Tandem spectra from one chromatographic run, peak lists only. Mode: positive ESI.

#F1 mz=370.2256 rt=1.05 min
82.0215 = 0.04
83.0303 = 0.04
93.0145 = 0.03
97.0423 = 0.03
110.0718 = 0.05
111.0300 = 0.82
112.0336 = 0.04
118.0608 = 0.07
120.0547 = 0.04
137.0705 = 0.05
152.1029 = 0.04
157.1031 = 0.04
247.9161 = 0.03
264.1668 = 0.05
265.1733 = 0.03
267.1574 = 0.47
268.1608 = 0.10
278.1732 = 0.17
279.1753 = 0.05
292.1922 = 0.04
293.1988 = 0.84
294.2003 = 0.21
295.1980 = 0.04
308.2215 = 1.00
308.9859 = 0.05
309.2243 = 0.17
326.2344 = 0.52
327.2358 = 0.09

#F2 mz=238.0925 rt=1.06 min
94.0011 = 0.07
96.0195 = 0.05
105.0442 = 0.04
109.9971 = 0.12
112.0135 = 0.17
119.0521 = 0.06
121.9986 = 0.06
124.0147 = 0.49
128.0103 = 0.14
130.0416 = 0.04
132.0576 = 0.25
134.9937 = 0.04
137.9956 = 0.04
140.0110 = 1.00
156.0079 = 0.08
176.9900 = 0.03
192.0830 = 0.10
238.0926 = 0.05

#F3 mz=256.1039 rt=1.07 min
94.0018 = 0.07
109.9972 = 0.04
112.0134 = 0.17
122.0005 = 0.12
124.0151 = 1.00
125.0200 = 0.03
128.0102 = 0.09
140.0116 = 0.69
141.0148 = 0.04
156.0062 = 0.03
256.1055 = 0.06

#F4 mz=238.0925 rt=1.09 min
94.0008 = 0.07
105.0431 = 0.15
108.0190 = 0.09
109.9992 = 0.10
112.0145 = 0.31
117.0320 = 0.04
124.0143 = 0.75
128.0110 = 0.31
132.0569 = 0.24
135.0543 = 0.04
138.0371 = 0.05
140.0109 = 1.00
176.0158 = 0.10
178.0652 = 0.04
182.0313 = 0.07
238.0928 = 0.11

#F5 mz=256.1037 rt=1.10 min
94.0011 = 0.05
109.9976 = 0.06
112.0129 = 0.20
121.9987 = 0.07
124.0147 = 1.00
125.0172 = 0.08
128.0106 = 0.11
140.0115 = 0.61
141.0164 = 0.03
256.1035 = 0.06

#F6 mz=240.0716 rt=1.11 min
94.0029 = 0.04
108.0181 = 0.12
109.9982 = 0.04
112.0132 = 0.18
113.0196 = 0.05
122.0001 = 0.07
124.0155 = 0.20
128.0092 = 0.15
132.0583 = 0.12
134.9749 = 0.03
140.0116 = 1.00
156.0060 = 0.05
168.9109 = 0.05
174.9769 = 0.03
175.1046 = 0.03
176.0148 = 0.05
238.0903 = 0.05
240.0735 = 0.12

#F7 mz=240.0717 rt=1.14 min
94.0006 = 0.05
108.0175 = 0.07
109.9975 = 0.09
112.0129 = 0.22
124.0137 = 0.42
125.0186 = 0.04
128.0108 = 0.16
132.0569 = 0.08
137.9958 = 0.07
140.0109 = 1.00
141.0150 = 0.06
142.0264 = 0.04
156.0093 = 0.12
161.0624 = 0.04
176.0176 = 0.04
180.0116 = 0.04
222.0578 = 0.05
238.0927 = 0.06
240.0706 = 0.08

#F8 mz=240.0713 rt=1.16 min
108.0193 = 0.08
109.9973 = 0.09
112.0142 = 0.20
117.0326 = 0.05
121.9990 = 0.21
124.0153 = 0.47
128.0101 = 0.25
132.0572 = 0.12
140.0111 = 1.00
141.0163 = 0.05
156.0060 = 0.15
167.0074 = 0.05
176.0157 = 0.07
180.0067 = 0.04
238.0953 = 0.05
240.0703 = 0.09

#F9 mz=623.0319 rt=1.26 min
125.9673 = 0.04
269.9247 = 0.04
289.9314 = 0.06
290.9147 = 0.04
291.9280 = 0.04
331.9443 = 0.11
333.9409 = 0.04
351.9519 = 0.07
373.9550 = 0.04
393.9639 = 0.20
413.9698 = 0.13
415.9662 = 0.12
455.9828 = 0.18
457.9789 = 0.07
475.9906 = 0.22
477.9852 = 0.35
478.9832 = 0.04
540.0043 = 0.92
541.0066 = 0.10
558.0168 = 0.28
623.0322 = 1.00

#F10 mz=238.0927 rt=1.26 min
69.0384 = 0.05
91.0276 = 0.05
94.0002 = 0.09
105.0445 = 0.08
109.9986 = 0.09
112.0136 = 0.28
113.0154 = 0.08
121.9980 = 0.12
124.0153 = 1.00
125.0199 = 0.06
128.0101 = 0.17
133.0285 = 0.04
140.0116 = 0.87
156.0079 = 0.06
164.9634 = 0.05
222.0533 = 0.04
238.0917 = 0.16

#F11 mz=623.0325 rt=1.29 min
289.9316 = 0.06
290.9156 = 0.04
331.9442 = 0.11
351.9507 = 0.06
393.9631 = 0.18
395.9593 = 0.04
413.9726 = 0.12
415.9675 = 0.15
455.9829 = 0.16
457.9771 = 0.06
475.9901 = 0.19
477.9859 = 0.31
478.9823 = 0.04
540.0041 = 0.81
541.0084 = 0.09
558.0154 = 0.27
623.0327 = 1.00

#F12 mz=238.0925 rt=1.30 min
94.0019 = 0.09
96.0148 = 0.04
103.0272 = 0.07
112.0128 = 0.20
122.0002 = 0.12
124.0150 = 1.00
128.0098 = 0.15
130.9765 = 0.07
140.0121 = 0.52
141.0165 = 0.04
148.0192 = 0.05
156.0092 = 0.04
180.0119 = 0.07
188.9646 = 0.05
238.0915 = 0.08

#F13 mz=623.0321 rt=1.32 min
269.9257 = 0.04
289.9330 = 0.05
291.9265 = 0.04
331.9439 = 0.10
333.9426 = 0.04
351.9511 = 0.08
353.9457 = 0.04
393.9640 = 0.21
395.9592 = 0.04
413.9707 = 0.12
415.9651 = 0.13
455.9835 = 0.18
457.9802 = 0.07
475.9888 = 0.19
477.9858 = 0.35
540.0042 = 0.86
541.0043 = 0.10
558.0151 = 0.33
623.0316 = 1.00

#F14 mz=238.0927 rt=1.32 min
94.0008 = 0.17
109.9994 = 0.07
112.0132 = 0.29
122.0005 = 0.09
124.0152 = 1.00
125.0191 = 0.05
128.0107 = 0.14
132.0572 = 0.05
134.0379 = 0.08
140.0115 = 0.55
154.9799 = 0.04
180.0479 = 0.06
192.0823 = 0.05
238.0928 = 0.21

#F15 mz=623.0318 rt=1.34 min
269.9241 = 0.05
289.9312 = 0.05
290.9148 = 0.05
331.9450 = 0.09
351.9512 = 0.08
393.9636 = 0.21
395.9591 = 0.04
413.9715 = 0.13
415.9654 = 0.11
455.9827 = 0.18
457.9772 = 0.05
475.9891 = 0.19
477.9852 = 0.35
540.0036 = 0.98
541.0070 = 0.10
558.0150 = 0.28
623.0316 = 1.00

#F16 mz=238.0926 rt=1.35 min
94.0007 = 0.15
96.0180 = 0.10
109.0237 = 0.04
109.9991 = 0.04
110.0321 = 0.04
112.0135 = 0.23
121.9988 = 0.18
124.0154 = 1.00
128.0105 = 0.12
132.0549 = 0.05
134.0382 = 0.05
136.9353 = 0.04
140.0120 = 0.57
141.0137 = 0.06
156.0099 = 0.07
176.0523 = 0.04
180.0447 = 0.05
238.0920 = 0.13

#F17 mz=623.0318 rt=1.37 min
331.9447 = 0.08
351.9511 = 0.07
393.9641 = 0.16
413.9713 = 0.10
415.9652 = 0.12
455.9822 = 0.15
457.9804 = 0.05
475.9888 = 0.14
477.9847 = 0.30
540.0039 = 0.84
541.0067 = 0.09
558.0143 = 0.27
623.0320 = 1.00

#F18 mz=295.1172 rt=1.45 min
84.0149 = 0.14
85.0169 = 0.03
103.0266 = 0.09
105.0441 = 0.02
107.0229 = 0.08
120.0561 = 1.00
121.0593 = 0.08
124.0150 = 0.07
130.0256 = 0.03
131.0255 = 0.09
149.0388 = 0.10
156.0809 = 0.02
166.0661 = 0.07
186.0718 = 0.18
232.0800 = 0.08
278.0560 = 0.02
278.0886 = 0.02
295.1183 = 0.02

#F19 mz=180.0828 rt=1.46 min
77.0106 = 0.07
91.0276 = 0.10
93.0439 = 0.04
102.0205 = 0.03
103.0270 = 0.49
104.0297 = 0.06
118.0404 = 0.03
120.0561 = 1.00
121.0395 = 0.07
121.0604 = 0.13

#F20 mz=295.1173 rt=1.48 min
84.0155 = 0.19
103.0280 = 0.08
107.0229 = 0.03
120.0560 = 1.00
121.0604 = 0.09
130.0264 = 0.04
131.0257 = 0.09
149.0381 = 0.03
166.0653 = 0.14
186.0729 = 0.15
187.0756 = 0.03
232.0806 = 0.08
278.0897 = 0.03

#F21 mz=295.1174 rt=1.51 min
84.0153 = 0.16
103.0278 = 0.08
107.0230 = 0.04
120.0559 = 1.00
121.0595 = 0.06
130.0254 = 0.04
131.0256 = 0.06
149.0382 = 0.02
166.0659 = 0.13
186.0732 = 0.15
232.0816 = 0.07
278.0884 = 0.03

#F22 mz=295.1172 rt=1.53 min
84.0155 = 0.18
103.0273 = 0.08
107.0227 = 0.02
120.0560 = 1.00
121.0590 = 0.07
130.0270 = 0.02
131.0251 = 0.06
149.0377 = 0.04
166.0656 = 0.08
186.0728 = 0.15
187.0752 = 0.02
232.0814 = 0.07
246.1171 = 0.02
247.1223 = 0.04

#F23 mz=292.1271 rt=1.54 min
84.0158 = 0.11
100.0123 = 0.04
103.0286 = 0.05
107.0229 = 0.02
114.0284 = 0.03
120.0559 = 0.66
121.0584 = 0.04
130.0274 = 0.02
131.0259 = 0.04
149.0389 = 0.04
156.0810 = 0.24
157.0850 = 0.03
166.0661 = 0.07
172.0406 = 0.02
174.0937 = 0.03
186.0727 = 0.11
228.1080 = 0.08
232.0827 = 0.07
246.1190 = 1.00
247.1240 = 0.12
292.1273 = 0.14

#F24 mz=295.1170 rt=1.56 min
84.0155 = 0.15
103.0277 = 0.11
107.0227 = 0.03
120.0561 = 1.00
121.0589 = 0.08
131.0253 = 0.06
149.0382 = 0.04
166.0648 = 0.09
186.0733 = 0.14
187.0754 = 0.02
232.0809 = 0.05
246.1185 = 0.04
247.1226 = 0.12
293.1316 = 0.02

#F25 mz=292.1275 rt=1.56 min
84.0147 = 0.06
100.0114 = 0.03
120.0559 = 0.36
156.0799 = 0.23
157.0848 = 0.02
166.0666 = 0.05
174.0927 = 0.06
186.0723 = 0.04
228.1074 = 0.11
232.0832 = 0.03
246.1189 = 1.00
247.1221 = 0.10
278.0890 = 0.02
292.1289 = 0.11

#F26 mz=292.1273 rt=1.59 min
84.0155 = 0.06
103.0287 = 0.04
114.0311 = 0.02
120.0567 = 0.28
144.0805 = 0.02
154.1030 = 0.03
156.0802 = 0.26
157.0831 = 0.04
172.0427 = 0.03
174.0936 = 0.06
186.0735 = 0.03
228.1070 = 0.09
229.1111 = 0.02
232.0788 = 0.02
246.1193 = 1.00
247.1218 = 0.08
292.1278 = 0.11

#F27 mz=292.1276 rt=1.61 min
83.0209 = 0.03
84.0166 = 0.02
100.0113 = 0.05
105.0417 = 0.03
114.0257 = 0.04
120.0569 = 0.22
131.0219 = 0.03
136.9065 = 0.03
140.0485 = 0.03
156.0808 = 0.36
157.0859 = 0.03
157.9733 = 0.03
166.0672 = 0.03
168.0562 = 0.04
174.0925 = 0.08
186.0737 = 0.07
204.0642 = 0.02
228.1052 = 0.08
235.0040 = 0.03
246.1187 = 1.00
247.1221 = 0.08
292.1254 = 0.12

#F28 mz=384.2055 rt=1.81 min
99.0540 = 0.04
102.0623 = 0.03
111.0290 = 0.17
118.0617 = 0.05
136.0648 = 0.21
137.0661 = 0.02
162.0359 = 0.02
235.1277 = 0.02
237.1438 = 0.04
252.1344 = 0.03
253.1375 = 0.03
262.1747 = 0.02
263.1248 = 0.11
265.1435 = 0.03
281.1375 = 1.00
282.1386 = 0.10
283.1440 = 0.03
292.1568 = 0.10
293.1591 = 0.02
306.1702 = 0.03
307.1772 = 0.77
308.1817 = 0.10
309.1875 = 0.02
322.2034 = 0.68
323.2055 = 0.10
324.2090 = 0.02
340.2133 = 0.40
341.2180 = 0.03
378.0395 = 0.02

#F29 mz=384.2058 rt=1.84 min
71.0559 = 0.03
99.0541 = 0.03
102.0628 = 0.03
109.0502 = 0.02
111.0288 = 0.23
118.0608 = 0.05
136.0641 = 0.25
140.0459 = 0.03
178.1142 = 0.03
208.0839 = 0.02
235.1230 = 0.02
238.1480 = 0.02
253.1385 = 0.04
263.1260 = 0.15
265.1411 = 0.02
267.1064 = 0.02
281.1373 = 1.00
282.1397 = 0.15
292.1526 = 0.10
293.1592 = 0.03
306.1675 = 0.03
307.1773 = 0.63
308.1821 = 0.07
322.2022 = 0.67
323.2047 = 0.08
325.2161 = 0.03
340.2134 = 0.39
341.2180 = 0.09
342.2308 = 0.03

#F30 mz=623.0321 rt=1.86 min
269.9246 = 0.04
289.9323 = 0.06
329.9468 = 0.04
331.9444 = 0.09
351.9544 = 0.09
373.9557 = 0.05
393.9633 = 0.21
395.9606 = 0.04
413.9717 = 0.14
415.9660 = 0.12
455.9832 = 0.19
457.9798 = 0.06
475.9897 = 0.21
477.9861 = 0.36
540.0032 = 0.91
541.0060 = 0.08
558.0157 = 0.31
623.0316 = 1.00

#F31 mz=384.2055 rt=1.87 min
99.0538 = 0.08
111.0295 = 0.28
118.0637 = 0.08
126.0291 = 0.04
136.0629 = 0.24
156.0434 = 0.04
239.1264 = 0.04
252.1410 = 0.04
253.1423 = 0.05
263.1256 = 0.12
281.1381 = 1.00
282.1387 = 0.13
283.1532 = 0.07
292.1540 = 0.15
307.1798 = 0.68
308.1817 = 0.10
309.1933 = 0.11
322.0493 = 0.04
322.2016 = 0.56
323.2059 = 0.08
324.2171 = 0.11
340.2113 = 0.31
341.2181 = 0.06
342.2321 = 0.06
365.1234 = 0.05

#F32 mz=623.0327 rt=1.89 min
289.9336 = 0.05
331.9458 = 0.08
351.9536 = 0.07
353.9487 = 0.04
393.9635 = 0.16
413.9706 = 0.10
415.9644 = 0.09
455.9829 = 0.17
457.9807 = 0.04
475.9918 = 0.15
477.9844 = 0.29
540.0038 = 0.84
541.0064 = 0.09
558.0157 = 0.25
623.0314 = 1.00

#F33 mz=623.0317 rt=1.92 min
289.9316 = 0.05
331.9461 = 0.07
351.9524 = 0.05
353.9486 = 0.04
393.9648 = 0.17
413.9728 = 0.13
415.9673 = 0.11
455.9827 = 0.16
457.9807 = 0.05
475.9894 = 0.19
477.9864 = 0.29
540.0042 = 0.81
541.0070 = 0.09
558.0154 = 0.27
623.0312 = 1.00

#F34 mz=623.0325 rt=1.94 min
269.9240 = 0.05
289.9306 = 0.08
331.9424 = 0.11
333.9402 = 0.05
351.9505 = 0.09
393.9646 = 0.24
413.9725 = 0.11
415.9653 = 0.13
455.9817 = 0.19
457.9794 = 0.06
475.9891 = 0.24
477.9850 = 0.35
478.9820 = 0.05
540.0039 = 0.93
541.0082 = 0.09
558.0150 = 0.26
623.0322 = 1.00

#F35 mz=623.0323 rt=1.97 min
125.9676 = 0.04
269.9255 = 0.05
289.9307 = 0.07
290.9143 = 0.04
331.9455 = 0.14
351.9517 = 0.08
353.9454 = 0.05
373.9572 = 0.05
393.9652 = 0.20
395.9590 = 0.04
413.9720 = 0.14
415.9672 = 0.12
455.9826 = 0.19
457.9775 = 0.07
475.9900 = 0.23
477.9853 = 0.38
540.0044 = 0.94
541.0071 = 0.09
558.0140 = 0.31
623.0320 = 1.00

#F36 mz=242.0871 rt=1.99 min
121.0367 = 0.05
128.0110 = 0.18
140.0115 = 0.17
142.0263 = 1.00
174.9604 = 0.05
242.0877 = 0.17

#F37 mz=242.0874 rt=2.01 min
102.0650 = 0.07
128.0103 = 0.23
140.0124 = 0.14
142.0280 = 1.00
153.0783 = 0.05
242.0873 = 0.20

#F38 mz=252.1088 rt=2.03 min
93.9997 = 0.08
95.0560 = 0.06
103.0286 = 0.06
105.0419 = 0.05
112.0146 = 0.08
119.0489 = 0.20
120.0556 = 0.09
124.0149 = 0.23
131.0524 = 0.07
135.0572 = 0.07
136.9668 = 0.06
140.0117 = 0.08
146.0737 = 1.00
147.0754 = 0.08
182.9799 = 0.06
206.0992 = 0.21

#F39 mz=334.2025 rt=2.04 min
107.0184 = 0.05
136.0529 = 0.22
199.1253 = 0.08
288.0712 = 0.11
334.2026 = 1.00

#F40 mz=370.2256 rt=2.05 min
58.9300 = 0.04
83.0318 = 0.06
93.0436 = 0.07
97.0348 = 0.04
98.0673 = 0.05
111.0292 = 0.72
112.0346 = 0.07
118.0614 = 0.10
136.0639 = 0.11
140.0141 = 0.05
140.0475 = 0.05
148.0369 = 0.05
149.0491 = 0.05
154.0275 = 0.05
212.0736 = 0.06
228.0758 = 0.05
249.1464 = 0.21
264.1717 = 0.07
267.1569 = 1.00
275.1370 = 0.07
278.1743 = 0.22
293.1634 = 0.06
293.1974 = 0.74
294.1996 = 0.14
295.2024 = 0.07
308.2216 = 0.83
309.2305 = 0.16
310.2285 = 0.06
326.2324 = 0.55
327.2341 = 0.12

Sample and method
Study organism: Several mushrooms species
Mass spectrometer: impact HD
Material: mushroom fruiting body tissue
Extract: methanol
Setting: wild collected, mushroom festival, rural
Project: Mount Pisgah Mushrooms 2019 Samples
Keywords: Mushrooms, Mount Pisgah
